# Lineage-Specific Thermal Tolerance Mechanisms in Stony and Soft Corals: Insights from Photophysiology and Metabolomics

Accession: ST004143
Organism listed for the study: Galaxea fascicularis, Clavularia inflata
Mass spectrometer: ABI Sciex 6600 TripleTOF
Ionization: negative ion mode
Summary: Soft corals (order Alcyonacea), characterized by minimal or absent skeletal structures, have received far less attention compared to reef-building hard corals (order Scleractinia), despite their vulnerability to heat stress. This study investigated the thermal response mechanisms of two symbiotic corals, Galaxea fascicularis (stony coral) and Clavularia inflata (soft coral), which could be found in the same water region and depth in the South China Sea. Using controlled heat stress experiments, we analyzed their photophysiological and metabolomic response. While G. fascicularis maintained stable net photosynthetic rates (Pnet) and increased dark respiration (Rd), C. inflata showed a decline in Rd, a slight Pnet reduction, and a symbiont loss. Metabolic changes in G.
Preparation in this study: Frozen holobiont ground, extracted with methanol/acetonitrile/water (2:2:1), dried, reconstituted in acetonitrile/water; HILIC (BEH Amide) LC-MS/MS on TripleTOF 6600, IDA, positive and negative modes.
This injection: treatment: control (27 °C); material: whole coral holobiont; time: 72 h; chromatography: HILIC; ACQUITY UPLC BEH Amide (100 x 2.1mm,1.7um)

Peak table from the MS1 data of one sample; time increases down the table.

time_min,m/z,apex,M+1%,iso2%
2.71,160.040,6.0e5,-,-
2.72,481.257,1.0e7,27,-
2.72,951.576,6.3e6,46,46
2.72,497.325,5.1e6,26,-
2.72,941.504,3.9e6,66,-
2.72,108.902,2.2e6,-,-
2.72,541.269,2.2e6,-,-
2.72,439.138,2.1e6,-,-
2.72,110.899,1.6e6,-,-
2.72,551.469,1.3e6,-,-
2.72,549.453,8.0e5,-,-
2.72,202.828,6.9e5,-,-
2.72,268.801,6.6e5,-,-
2.72,262.784,6.4e5,-,-
2.73,155.911,6.3e6,-,-
2.73,627.285,3.3e6,42,-
2.73,1007.514,2.1e6,53,-
2.73,830.584,1.9e6,52,53
2.73,403.262,1.2e6,-,-
2.73,204.825,1.2e6,-,-
2.73,545.253,6.7e5,-,-
2.74,925.563,3.1e6,56,46
2.74,923.550,3.1e6,58,-
2.74,483.309,2.6e6,24,-
2.74,921.535,1.9e6,64,-
2.74,919.520,1.4e6,48,-
2.74,582.379,1.1e6,-,-
2.74,158.909,8.5e5,-,-
2.74,155.046,8.4e5,-,-
2.74,327.233,6.8e5,-,-
2.74,982.505,6.6e5,-,-
2.74,520.246,6.0e5,-,-
2.75,96.922,3.9e6,-,-
2.75,1023.509,1.8e6,65,-
2.75,170.024,6.8e5,-,-
2.75,721.284,6.0e5,-,-
2.76,246.021,1.1e7,7,42
2.76,1025.522,2.5e6,57,45
2.76,560.166,1.1e6,-,-
2.76,445.149,6.7e5,-,-
